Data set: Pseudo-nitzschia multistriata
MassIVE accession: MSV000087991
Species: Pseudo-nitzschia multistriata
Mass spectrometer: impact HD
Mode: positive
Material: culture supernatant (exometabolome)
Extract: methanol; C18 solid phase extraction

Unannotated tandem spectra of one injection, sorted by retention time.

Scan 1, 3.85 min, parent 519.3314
119.0475[0.118]
121.0642[0.358]
123.0794[0.097]
124.0450[0.073]
137.0621[0.082]
149.0639[1.000]
150.0677[0.130]
177.0617[0.396]
178.0663[0.185]
181.0956[0.115]
207.1111[0.066]
209.0948[0.333]
235.1136[0.067]
427.2790[0.087]
487.2995[0.096]
516.3586[0.297]
517.3669[0.619]
519.3306[0.266]

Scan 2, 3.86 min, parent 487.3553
95.0438[0.028]
123.0442[0.043]
163.0789[0.026]
197.0923[0.032]
208.1108[0.031]
327.2247[0.026]
431.3420[0.033]
485.2624[0.031]
485.3409[0.377]
487.3544[1.000]

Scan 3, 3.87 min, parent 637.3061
147.0835[0.084]
210.0612[0.025]
239.0263[0.046]
295.0933[0.029]
309.1162[0.026]
337.0109[0.344]
338.0142[0.042]
393.0769[0.432]
394.0811[0.063]
469.1124[0.084]
473.1764[0.107]
525.1768[0.408]
526.1801[0.120]
527.1846[0.028]
581.2419[1.000]
582.2441[0.318]
583.2497[0.063]
637.3066[0.246]

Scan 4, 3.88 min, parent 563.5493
83.0404[0.065]
95.0436[0.054]
97.0595[0.097]
100.0347[0.049]
109.0617[0.051]
111.0779[0.079]
114.0529[0.060]
121.0640[0.071]
128.0711[0.070]
135.0818[0.100]
149.1001[0.085]
156.1069[0.047]
163.1182[0.055]
247.2220[0.229]
265.2343[0.256]
266.2386[0.053]
282.2621[1.000]
283.2653[0.186]

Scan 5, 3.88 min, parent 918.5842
247.2218[0.023]
282.2621[0.118]
283.2648[0.023]
393.0770[0.065]
525.1782[0.117]
526.1779[0.028]
581.2418[0.878]
582.2426[0.312]
583.2462[0.070]
637.3065[1.000]
638.3093[0.369]
639.3088[0.085]

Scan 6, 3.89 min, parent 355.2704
87.0012[0.081]
101.0557[0.046]
103.0348[0.146]
109.0624[0.062]
113.0233[0.026]
119.0473[0.029]
121.0636[0.034]
123.0429[0.048]
160.0102[0.031]
177.0969[0.026]
201.0650[0.028]
205.0955[0.041]
257.1396[0.037]
283.1482[0.026]
311.1490[0.026]
341.1982[0.198]
353.2552[0.149]
355.2691[1.000]

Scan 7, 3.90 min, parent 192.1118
91.0108[0.411]
92.0153[0.042]
109.0253[0.171]
110.0294[0.023]
118.0275[0.033]
119.0122[1.000]
120.0152[0.061]
192.1115[0.121]

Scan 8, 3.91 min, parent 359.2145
201.0651[0.412]
202.0682[0.043]
243.1163[0.040]
255.1551[0.133]
257.1342[0.306]
258.1380[0.065]
283.1509[0.082]
284.1551[0.035]
297.1686[0.057]
298.1772[0.312]
299.1834[0.411]
300.1884[0.099]
311.1490[0.252]
312.1538[0.046]
326.1745[0.172]
327.1777[0.035]
341.1982[1.000]
342.2026[0.233]

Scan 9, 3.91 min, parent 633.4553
113.0210[0.251]
114.0245[0.016]
141.0573[0.048]
184.0455[0.037]
189.0846[0.020]
278.1735[0.024]
393.0778[0.024]
465.2047[0.077]
495.2163[0.056]
496.2183[0.031]
497.2305[0.520]
498.2333[0.127]
499.2364[0.018]
525.1732[0.031]
581.2421[0.087]
631.3466[0.018]
631.4513[0.033]
633.4556[1.000]

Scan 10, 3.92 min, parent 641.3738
113.0214[0.094]
223.0705[0.054]
262.2325[0.161]
280.2457[0.079]
341.1998[0.238]
439.3030[0.054]
497.3385[0.205]
500.4774[0.246]
501.4850[0.076]
511.3223[0.057]
518.4897[0.234]
519.4909[0.066]
569.3633[1.000]
570.3660[0.312]
571.3737[0.053]
582.2479[0.082]
638.3069[0.075]
639.3651[0.059]

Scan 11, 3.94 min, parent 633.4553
104.0671[0.025]
113.0221[0.008]
181.0929[0.008]
184.0468[0.060]
263.1445[0.007]
337.0096[0.015]
393.0731[0.016]
465.2012[0.017]
495.2145[0.073]
496.2138[0.020]
497.2317[0.308]
498.2351[0.073]
499.2456[0.013]
525.1789[0.016]
581.2407[0.045]
631.3500[0.020]
631.4325[0.018]
633.4544[1.000]

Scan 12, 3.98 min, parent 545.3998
109.0239[0.045]
115.0370[0.030]
137.0670[0.029]
158.1272[0.029]
197.0523[0.062]
251.0682[0.034]
267.1036[0.029]
269.0784[0.032]
323.1364[0.038]
325.1493[0.033]
373.2227[0.032]
409.1847[0.035]
411.1909[0.191]
542.3131[0.030]
542.3725[0.044]
543.3264[0.056]
543.3821[0.328]
545.3994[1.000]

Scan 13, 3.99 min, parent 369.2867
85.9626[0.032]
86.9839[0.031]
99.9983[0.046]
107.0089[0.091]
113.9983[0.148]
128.0172[0.304]
129.0178[0.029]
146.0301[0.038]
160.0114[0.354]
161.0119[0.035]
174.0295[0.111]
193.0699[0.102]
268.9594[0.045]
279.0989[0.089]
284.9925[0.098]
299.0450[0.089]
324.3146[0.029]
369.2868[1.000]

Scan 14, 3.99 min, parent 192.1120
64.9894[0.030]
91.0108[0.528]
93.0267[0.023]
100.0350[0.030]
109.0242[0.221]
110.0291[0.034]
118.0271[0.050]
119.0127[1.000]
120.0182[0.076]
138.0308[0.022]
192.1098[0.055]

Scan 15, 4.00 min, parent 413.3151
95.0428[0.023]
107.0446[0.023]
121.0640[0.034]
123.0466[0.024]
123.0793[0.046]
156.0705[0.028]
173.0443[0.022]
179.0788[0.022]
181.1278[0.058]
193.0536[0.025]
233.1321[0.093]
234.1346[0.029]
324.1504[0.032]
355.2150[0.077]
356.2141[0.033]
396.2611[0.066]
411.2837[1.000]
413.3138[0.871]

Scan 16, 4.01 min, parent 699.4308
106.0225[0.041]
109.0635[0.042]
160.0106[0.132]
184.0454[0.296]
197.0511[0.076]
209.0538[0.047]
325.1075[0.051]
333.0766[0.056]
367.1018[0.047]
397.1722[0.043]
555.3774[0.040]
627.4046[0.095]
628.4067[0.050]
659.2858[0.060]
696.6474[0.050]
697.3685[0.050]
697.4570[0.051]
699.4305[1.000]

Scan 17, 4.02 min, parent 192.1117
71.9974[0.033]
91.0111[0.482]
92.0152[0.047]
100.0340[0.031]
109.0255[0.207]
118.0272[0.054]
119.0130[1.000]
120.0153[0.098]
192.1124[0.089]

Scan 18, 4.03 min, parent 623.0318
289.9257[0.050]
291.9230[0.040]
331.9416[0.108]
333.9339[0.044]
351.9480[0.073]
393.9615[0.183]
413.9680[0.138]
415.9635[0.115]
455.9814[0.148]
457.9774[0.072]
475.9877[0.190]
477.9833[0.353]
540.0038[0.938]
541.0059[0.121]
558.0128[0.296]
559.0158[0.040]
621.2706[0.043]
623.0316[1.000]

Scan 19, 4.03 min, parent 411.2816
109.0605[0.040]
123.0044[0.044]
123.0448[0.048]
177.0593[0.068]
179.0395[0.041]
189.1379[0.058]
193.0574[0.067]
209.0568[0.081]
223.0739[0.061]
231.0813[0.035]
237.0879[0.076]
261.1319[0.044]
273.2005[0.045]
287.1473[0.079]
313.1634[0.116]
355.2151[1.000]
356.2195[0.164]
357.2218[0.067]

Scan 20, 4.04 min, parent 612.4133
117.0526[0.061]
135.0829[0.027]
157.0744[0.041]
175.1050[0.039]
186.0926[0.024]
233.1528[0.027]
313.1857[0.029]
331.1979[0.030]
371.2283[0.023]
389.2415[0.050]
439.3110[0.023]
447.2836[0.063]
541.3077[0.024]
563.3790[0.045]
609.3388[0.479]
610.3463[0.285]
610.4329[0.024]
612.4133[1.000]

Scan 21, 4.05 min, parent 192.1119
71.9969[0.042]
91.0109[0.578]
92.0137[0.052]
109.0252[0.205]
118.0248[0.034]
119.0125[1.000]
120.0153[0.091]
192.1109[0.106]

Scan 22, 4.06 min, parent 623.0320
287.9310[0.043]
289.9272[0.063]
290.9117[0.046]
331.9417[0.074]
351.9485[0.052]
353.9463[0.044]
393.9607[0.182]
413.9680[0.125]
415.9636[0.118]
455.9804[0.173]
457.9762[0.066]
475.9882[0.209]
477.9832[0.341]
478.9833[0.039]
540.0027[0.943]
541.0056[0.115]
558.0139[0.323]
623.0309[1.000]

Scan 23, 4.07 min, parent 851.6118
113.0208[0.009]
115.0745[0.008]
133.0509[0.005]
136.0176[0.014]
160.0083[0.005]
173.1205[0.011]
179.0766[0.008]
184.0442[0.005]
186.0852[0.007]
271.0943[0.006]
517.3068[0.006]
553.2799[0.007]
554.2820[0.006]
848.5985[0.008]
849.4192[0.007]
849.4689[0.007]
849.5942[0.048]
851.6115[1.000]

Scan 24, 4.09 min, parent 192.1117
91.0110[0.538]
92.0161[0.040]
109.0257[0.181]
119.0123[1.000]
120.0160[0.087]
192.1111[0.068]

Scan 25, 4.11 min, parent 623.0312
204.9483[0.042]
289.9277[0.060]
331.9399[0.101]
349.9546[0.039]
351.9502[0.054]
393.9606[0.217]
413.9662[0.118]
415.9649[0.129]
455.9807[0.155]
457.9756[0.050]
475.9880[0.201]
477.9837[0.382]
478.9844[0.062]
540.0033[0.946]
541.0072[0.113]
558.0155[0.293]
574.9032[0.039]
623.0325[1.000]

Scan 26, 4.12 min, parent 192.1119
91.0109[0.490]
109.0259[0.202]
118.0273[0.038]
119.0128[1.000]
120.0150[0.059]
138.0324[0.020]
192.1119[0.062]

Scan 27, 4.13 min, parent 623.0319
269.9165[0.043]
287.9298[0.042]
289.9257[0.072]
331.9404[0.097]
351.9471[0.070]
353.9462[0.038]
393.9617[0.170]
413.9697[0.099]
415.9649[0.116]
455.9815[0.171]
457.9743[0.053]
475.9877[0.193]
477.9856[0.286]
540.0031[0.881]
541.0070[0.098]
545.2528[0.039]
558.0138[0.340]
623.0327[1.000]

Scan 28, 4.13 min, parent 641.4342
117.0529[0.056]
175.1058[0.075]
233.1500[0.033]
262.2343[0.051]
280.2440[0.038]
291.1996[0.019]
313.1820[0.024]
389.2413[0.030]
447.2846[0.041]
500.4782[0.125]
501.4860[0.034]
505.3308[0.046]
518.4880[0.198]
519.4918[0.046]
563.3716[0.029]
639.2870[0.039]
639.3956[0.027]
641.4341[1.000]

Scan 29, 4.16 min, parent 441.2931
109.0611[0.623]
111.0411[0.119]
123.0794[0.167]
125.0592[0.219]
139.0417[0.532]
149.0998[0.716]
150.1029[0.117]
151.1157[0.415]
167.1137[0.475]
181.0924[0.235]
195.1124[1.000]
196.1157[0.324]
269.1375[0.116]
311.1490[0.427]
394.3009[0.203]
395.2853[0.302]
423.2794[0.189]
438.3029[0.114]

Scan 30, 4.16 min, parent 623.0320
287.9310[0.051]
289.9260[0.058]
331.9398[0.095]
351.9471[0.061]
353.9426[0.037]
393.9603[0.154]
413.9673[0.103]
415.9651[0.098]
455.9803[0.144]
457.9767[0.051]
475.9873[0.179]
477.9831[0.288]
478.9821[0.035]
540.0021[0.801]
541.0055[0.119]
558.0137[0.278]
559.0146[0.038]
623.0312[1.000]

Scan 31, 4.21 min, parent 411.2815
123.0428[0.074]
231.0811[0.022]
233.1341[0.036]
287.1477[0.062]
299.1472[0.055]
313.1647[0.144]
314.1695[0.025]
355.2152[1.000]
356.2184[0.225]
357.2219[0.031]

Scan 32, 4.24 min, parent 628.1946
72.9993[0.093]
167.0251[0.168]
223.0405[0.608]
224.0410[0.174]
225.0213[0.318]
284.9937[0.475]
285.9929[0.120]
299.0462[0.719]
300.0464[0.262]
301.0415[0.119]
303.0075[0.108]
355.0583[1.000]
356.0590[0.353]
357.0534[0.206]
359.0161[0.376]
360.0179[0.132]
371.0898[0.148]
373.0744[0.124]

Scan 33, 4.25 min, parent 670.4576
115.0374[0.018]
117.0521[0.051]
123.0045[0.028]
157.0903[0.025]
175.1027[0.055]
186.0967[0.025]
233.1545[0.022]
237.0896[0.025]
313.1866[0.029]
327.1282[0.018]
331.2025[0.019]
389.2365[0.050]
447.2874[0.071]
505.3266[0.046]
563.3730[0.048]
621.4163[0.037]
668.4379[0.023]
670.4583[1.000]

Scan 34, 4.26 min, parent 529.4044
123.0035[0.056]
123.0433[0.067]
135.0440[0.032]
137.0238[0.030]
195.0736[0.064]
209.0561[0.052]
235.1043[0.036]
255.0963[0.050]
267.1032[0.040]
283.0969[0.030]
309.1552[0.032]
323.1310[0.036]
365.1484[0.038]
526.3951[0.034]
527.2688[0.036]
527.3743[0.047]
527.3976[0.056]
529.4063[1.000]

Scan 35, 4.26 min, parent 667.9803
99.0392[0.360]
117.0527[0.906]
123.0040[0.384]
175.1053[0.895]
184.0443[0.666]
233.1534[0.588]
387.2228[0.371]
389.2432[1.000]
447.2853[0.958]
496.2672[0.296]
505.3319[0.474]
540.4688[0.395]
563.3748[0.743]
621.4182[0.472]
665.3343[0.334]
665.4271[0.382]
665.4747[0.434]
666.4553[0.314]

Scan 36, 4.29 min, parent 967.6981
113.0220[0.023]
115.0731[0.015]
123.0043[0.011]
133.0468[0.014]
169.0167[0.013]
173.1238[0.015]
269.1172[0.010]
335.1626[0.011]
471.2175[0.011]
636.3861[0.011]
964.7532[0.011]
965.6869[0.076]
967.6985[1.000]

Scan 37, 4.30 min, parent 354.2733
58.9974[0.066]
81.0252[0.088]
83.0411[0.099]
86.9995[0.196]
95.0423[0.088]
103.0345[1.000]
109.0599[0.089]
110.0665[0.083]
111.0430[0.070]
119.0305[0.162]
121.0615[0.066]
123.0811[0.067]
124.0497[0.232]
161.1030[0.071]
163.1051[0.092]
179.0786[0.095]
223.0707[0.103]
235.1082[0.090]

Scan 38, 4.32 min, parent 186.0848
82.0194[0.179]
83.0044[0.057]
100.0346[0.148]
138.0602[0.037]
186.0854[1.000]

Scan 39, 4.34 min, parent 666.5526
73.0175[1.000]
123.0052[0.178]
124.9644[0.096]
137.0235[0.171]
145.0892[0.835]
146.0917[0.108]
184.0455[0.775]
197.0534[0.111]
209.0525[0.105]
321.1483[0.088]
343.1178[0.088]
439.2011[0.252]
495.2645[0.542]
496.2661[0.319]
497.2686[0.097]
551.3257[0.212]
607.3900[0.133]
664.4456[0.125]

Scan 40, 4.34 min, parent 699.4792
115.0375[0.027]
117.0531[0.085]
123.0036[0.019]
157.0722[0.018]
160.0127[0.024]
175.1036[0.108]
184.0459[0.043]
186.0954[0.021]
233.1538[0.054]
291.2009[0.026]
313.1852[0.032]
389.2406[0.051]
447.2848[0.050]
505.3333[0.043]
563.3749[0.040]
679.4599[0.027]
697.3851[0.023]
699.4794[1.000]

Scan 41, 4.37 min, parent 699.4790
99.0388[0.022]
117.0533[0.060]
123.0441[0.021]
175.1039[0.051]
184.0467[0.079]
186.0971[0.023]
233.1522[0.047]
313.1822[0.024]
331.1981[0.023]
341.1439[0.022]
371.2275[0.026]
389.2423[0.048]
447.2867[0.038]
505.3261[0.045]
563.3749[0.033]
679.4631[0.034]
697.3724[0.028]
699.4800[1.000]

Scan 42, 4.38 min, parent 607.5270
123.0053[0.011]
123.0424[0.009]
137.0211[0.009]
163.0447[0.008]
177.0965[0.015]
179.0763[0.006]
181.0564[0.009]
195.0684[0.007]
235.1080[0.006]
263.1465[0.009]
293.1534[0.007]
323.1330[0.012]
325.1488[0.006]
349.1642[0.007]
605.3315[0.006]
605.3843[0.014]
605.4230[0.019]
607.5267[1.000]

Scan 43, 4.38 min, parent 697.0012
117.0515[0.466]
158.0482[0.348]
175.1044[1.000]
186.0987[0.314]
233.1535[0.903]
307.1372[0.418]
389.2374[0.529]
447.2892[0.896]
505.3283[0.694]
506.3291[0.374]
563.3708[0.536]
621.4190[0.783]
680.4638[0.340]
693.4636[0.361]
693.5642[0.335]
694.4546[0.397]
695.3756[0.308]
695.4570[0.340]

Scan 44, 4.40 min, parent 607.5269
81.0246[0.005]
98.9424[0.010]
132.1007[0.005]
153.0612[0.006]
155.0151[0.007]
155.0774[0.007]
179.0372[0.006]
193.0544[0.008]
197.0502[0.005]
207.0792[0.006]
211.0782[0.006]
237.0853[0.008]
251.1020[0.006]
263.1401[0.009]
309.1541[0.007]
604.4346[0.007]
605.3203[0.008]
607.5269[1.000]

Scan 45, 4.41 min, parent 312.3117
93.0232[0.050]
95.0437[0.064]
97.0228[0.080]
99.0428[0.050]
102.0495[0.050]
107.0464[0.067]
109.0577[0.058]
114.0505[0.076]
116.0639[0.057]
119.0464[0.056]
121.0612[0.056]
123.0439[0.117]
147.0871[0.048]
149.0981[0.052]
228.2106[0.055]
235.0744[0.057]
310.2934[0.053]
312.3118[1.000]

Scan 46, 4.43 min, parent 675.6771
97.0591[0.090]
103.0355[0.161]
111.0779[0.074]
114.0520[0.071]
125.0588[0.065]
135.0815[0.065]
142.0895[0.091]
149.0985[0.066]
170.1241[0.070]
184.0478[0.424]
303.2892[0.237]
321.2982[0.323]
322.3090[0.106]
323.1306[0.071]
338.3294[1.000]
339.3329[0.193]
495.2632[0.101]
673.4983[0.076]

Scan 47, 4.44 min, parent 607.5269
123.0052[0.009]
133.0499[0.006]
137.0258[0.005]
163.0448[0.007]
177.0987[0.017]
186.0857[0.006]
197.0545[0.006]
207.0793[0.008]
237.0895[0.010]
263.1442[0.006]
285.2574[0.005]
339.1266[0.007]
363.1728[0.007]
365.1824[0.005]
475.2607[0.005]
605.2805[0.005]
605.4023[0.012]
607.5263[1.000]

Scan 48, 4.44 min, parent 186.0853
82.0191[0.178]
83.0015[0.053]
94.0218[0.056]
142.1248[0.054]
167.0456[0.056]
186.0848[1.000]

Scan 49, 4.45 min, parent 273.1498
80.0050[0.064]
107.0456[0.074]
109.0242[0.095]
113.0193[0.066]
119.0106[0.075]
123.0465[0.141]
131.0501[0.060]
140.0455[0.073]
148.0565[0.080]
151.0444[0.074]
161.0637[0.096]
171.0687[0.064]
240.1261[0.061]
255.1493[0.065]
256.0425[0.055]
271.1708[0.186]
273.1500[1.000]

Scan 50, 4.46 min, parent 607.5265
124.0467[0.009]
163.0427[0.009]
177.0989[0.012]
184.0450[0.005]
197.0545[0.010]
207.0742[0.008]
237.0856[0.005]
279.1026[0.006]
283.2482[0.009]
284.2533[0.006]
312.2861[0.007]
339.1285[0.005]
604.5063[0.007]
605.2813[0.005]
605.3802[0.010]
605.4273[0.008]
607.5273[1.000]

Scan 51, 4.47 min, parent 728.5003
115.0370[0.051]
117.0534[0.096]
157.0732[0.024]
175.1042[0.086]
184.0463[0.287]
185.0494[0.025]
211.0689[0.024]
233.1524[0.040]
389.2432[0.036]
447.2845[0.043]
505.3266[0.042]
563.3688[0.034]
621.4194[0.032]
679.4691[0.025]
685.4382[0.276]
686.4406[0.134]
687.4387[0.023]
728.5022[1.000]

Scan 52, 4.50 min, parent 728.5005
117.0532[0.056]
175.1054[0.069]
184.0444[0.215]
186.0985[0.046]
233.1559[0.057]
331.1973[0.047]
389.2443[0.052]
447.2844[0.083]
505.3246[0.057]
563.3744[0.058]
621.4122[0.054]
640.4420[0.034]
679.4600[0.046]
680.4694[0.034]
685.4371[0.273]
686.4376[0.134]
687.4426[0.035]
728.4999[1.000]

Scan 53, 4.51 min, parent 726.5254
117.0531[0.188]
175.1028[0.193]
184.0466[0.145]
505.3314[0.139]
527.3137[0.140]
563.3753[0.111]
582.3669[1.000]
583.3702[0.593]
584.3715[0.166]
639.4380[0.705]
640.4406[0.413]
663.4481[0.097]
664.4587[0.126]
683.4307[0.179]
685.4382[0.585]
686.4405[0.296]
723.6655[0.140]
724.6604[0.092]

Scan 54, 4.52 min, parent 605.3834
139.1130[0.156]
167.1136[0.479]
177.0988[0.101]
283.2467[1.000]
284.2492[0.333]
311.2804[0.179]
337.1312[0.247]
349.1679[0.190]
351.1793[0.104]
393.1981[0.385]
405.2316[0.280]
449.2608[0.988]
450.2655[0.308]
461.3003[0.425]
462.2991[0.211]
505.3321[0.163]
602.4681[0.152]
603.4495[0.149]

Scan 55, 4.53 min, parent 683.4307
167.0287[0.057]
223.0407[0.165]
284.9951[0.061]
299.0448[0.080]
355.0592[0.270]
359.0184[0.261]
371.0874[0.051]
429.0799[0.076]
430.0809[0.061]
495.2708[0.073]
527.3093[0.143]
528.3146[0.075]
551.3278[0.065]
582.3674[1.000]
583.3711[0.577]
584.3721[0.126]
639.4371[0.093]
683.4347[0.068]

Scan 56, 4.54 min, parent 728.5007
89.0172[0.231]
117.0527[0.173]
133.0503[0.451]
155.1493[0.081]
177.0837[0.472]
184.0453[0.508]
221.1140[0.082]
253.0834[0.134]
341.3242[0.084]
355.0590[0.093]
381.1782[0.080]
459.2686[0.081]
685.4388[1.000]
686.4457[0.350]
687.4421[0.098]
711.5616[0.197]
712.5743[0.138]
728.5001[0.424]

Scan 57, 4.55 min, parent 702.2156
73.0003[0.127]
167.0267[0.123]
184.0461[0.138]
223.0413[0.447]
225.0203[0.200]
284.9930[0.373]
285.9930[0.116]
297.0652[0.109]
299.0450[0.653]
300.0476[0.176]
355.0574[1.000]
356.0583[0.361]
357.0563[0.199]
359.0169[0.648]
360.0168[0.182]
371.0894[0.154]
373.0739[0.098]
429.0808[0.147]

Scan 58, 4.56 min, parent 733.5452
68.9967[0.057]
123.0059[0.055]
158.0526[0.035]
163.0747[0.033]
181.0573[0.033]
184.0455[0.424]
230.1186[0.043]
236.1275[0.040]
255.1001[0.049]
329.1409[0.042]
357.1423[0.039]
375.2108[0.032]
536.4990[0.036]
730.5728[0.061]
731.3970[0.032]
731.5172[0.056]
731.5801[0.034]
733.5455[1.000]

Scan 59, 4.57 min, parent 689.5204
86.0511[0.018]
123.0048[0.014]
123.0410[0.020]
124.9644[0.014]
133.0494[0.012]
157.0558[0.016]
181.0552[0.015]
184.0453[0.333]
186.0855[0.028]
197.0550[0.013]
211.0669[0.014]
223.0733[0.014]
357.1339[0.030]
375.1912[0.014]
686.4383[0.077]
687.3738[0.014]
687.4536[0.034]
689.5195[1.000]

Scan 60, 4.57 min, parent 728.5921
104.0645[0.086]
123.0058[0.087]
123.0450[0.059]
133.0496[0.064]
177.0810[0.081]
184.0457[0.917]
193.0564[0.098]
211.0730[0.073]
281.1220[0.063]
357.1376[0.088]
367.1629[0.099]
377.2192[0.067]
381.1751[0.100]
685.4382[1.000]
686.4440[0.576]
687.4474[0.145]
725.5760[0.060]
728.5995[0.066]

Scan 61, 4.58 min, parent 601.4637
111.0420[0.012]
123.0044[0.018]
124.0504[0.016]
137.0228[0.012]
177.0956[0.018]
197.0549[0.012]
207.0766[0.012]
223.0693[0.010]
263.1445[0.014]
265.0833[0.011]
267.1023[0.015]
283.2462[0.134]
284.2489[0.031]
311.2791[0.037]
357.1375[0.012]
599.3036[0.010]
599.4572[0.014]
601.4647[1.000]

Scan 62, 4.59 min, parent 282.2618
79.0097[0.506]
81.0260[0.506]
83.0410[0.922]
86.0208[0.532]
97.0232[0.513]
97.0564[0.708]
102.0507[0.896]
107.0482[0.831]
114.0536[1.000]
119.0462[0.526]
121.0634[0.903]
123.0447[0.818]
134.0597[0.753]
135.0833[0.526]
139.0750[0.630]
142.0914[0.876]
151.0422[0.513]
238.2332[0.636]

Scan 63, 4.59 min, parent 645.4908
123.0041[0.066]
139.0410[0.074]
169.0543[0.059]
177.0604[0.081]
181.0526[0.063]
195.0749[0.097]
197.0538[0.060]
255.0996[0.055]
280.2503[0.056]
283.2450[0.127]
325.1462[0.062]
329.1348[0.057]
474.2905[0.079]
500.4822[0.128]
518.4914[0.125]
643.4921[0.091]
643.5273[0.100]
645.4956[1.000]

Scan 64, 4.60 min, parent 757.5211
115.0380[0.045]
117.0529[0.091]
175.1044[0.117]
184.0451[0.301]
186.0965[0.092]
233.1525[0.070]
253.0813[0.039]
299.0409[0.038]
331.1951[0.036]
389.2416[0.059]
447.2861[0.088]
503.1072[0.042]
505.3305[0.075]
563.3778[0.050]
753.6195[0.037]
754.6287[0.163]
755.6271[0.094]
757.5217[1.000]

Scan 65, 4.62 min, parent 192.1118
71.9970[0.020]
91.0108[0.469]
92.0142[0.022]
109.0257[0.158]
110.0312[0.026]
118.0285[0.028]
119.0120[1.000]
120.0140[0.076]
192.1125[0.061]

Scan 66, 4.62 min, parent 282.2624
69.0237[0.421]
81.0242[0.926]
83.0413[1.000]
86.0186[0.416]
86.0526[0.490]
97.0230[0.453]
105.0297[0.547]
111.0047[0.495]
111.0414[0.905]
111.0775[0.437]
121.0609[0.421]
123.0440[0.874]
137.0610[0.447]
161.0669[0.421]
177.0953[0.421]
193.0670[0.605]
220.0401[0.600]
282.2632[0.421]

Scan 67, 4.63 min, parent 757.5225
117.0534[0.140]
175.1049[0.103]
184.0457[0.283]
186.0948[0.050]
209.0541[0.036]
239.0767[0.040]
299.0445[0.062]
359.0120[0.050]
389.2433[0.080]
447.2884[0.058]
505.3331[0.057]
621.4233[0.059]
679.4609[0.067]
737.5087[0.037]
754.6291[0.147]
755.5151[0.038]
755.6262[0.055]
757.5218[1.000]

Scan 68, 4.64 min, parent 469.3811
86.0521[0.081]
95.0425[0.054]
99.0028[0.055]
121.0615[0.051]
123.0048[0.135]
124.0490[0.077]
179.0431[0.111]
181.0616[0.052]
186.0851[0.062]
193.0551[0.057]
207.0754[0.065]
237.0867[0.063]
251.1032[0.072]
267.1042[0.052]
313.1423[0.058]
385.1765[0.051]
467.2515[0.086]
469.3814[1.000]

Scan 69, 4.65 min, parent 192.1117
91.0111[0.508]
92.0151[0.072]
109.0259[0.206]
118.0258[0.068]
119.0121[1.000]
120.0146[0.073]
134.0645[0.024]
192.1130[0.071]

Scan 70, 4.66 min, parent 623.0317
287.9304[0.046]
289.9243[0.055]
331.9412[0.053]
351.9464[0.082]
371.9618[0.042]
373.9499[0.047]
393.9608[0.160]
395.9550[0.042]
413.9667[0.113]
415.9662[0.069]
455.9791[0.151]
457.9748[0.041]
475.9882[0.200]
477.9851[0.308]
540.0032[0.814]
541.0056[0.094]
558.0138[0.317]
623.0325[1.000]

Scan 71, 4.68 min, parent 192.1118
91.0111[0.558]
92.0146[0.068]
100.0334[0.022]
109.0257[0.160]
110.0281[0.021]
118.0302[0.050]
119.0123[1.000]
120.0200[0.077]
192.1119[0.122]

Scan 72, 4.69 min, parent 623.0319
289.9259[0.050]
291.9211[0.046]
331.9414[0.087]
351.9483[0.076]
353.9445[0.049]
393.9624[0.177]
395.9578[0.045]
413.9703[0.118]
415.9638[0.119]
455.9799[0.212]
457.9798[0.051]
475.9866[0.207]
477.9831[0.341]
540.0038[0.935]
541.0082[0.083]
558.0154[0.318]
559.0186[0.048]
623.0328[1.000]

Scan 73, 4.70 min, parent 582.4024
115.0741[0.070]
165.1378[0.040]
173.1257[0.151]
186.0839[0.056]
195.0712[0.045]
251.1063[0.054]
269.1170[0.053]
283.2477[0.124]
293.1219[0.050]
295.1468[0.059]
297.1130[0.050]
311.1329[0.061]
325.1503[0.049]
357.1361[0.081]
370.2192[0.039]
429.2765[0.044]
558.0167[0.067]
582.4025[1.000]

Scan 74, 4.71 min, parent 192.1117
64.9886[0.027]
71.9967[0.028]
91.0111[0.449]
92.0122[0.031]
100.0318[0.021]
109.0247[0.172]
118.0257[0.028]
119.0121[1.000]
120.0152[0.063]
192.1106[0.086]
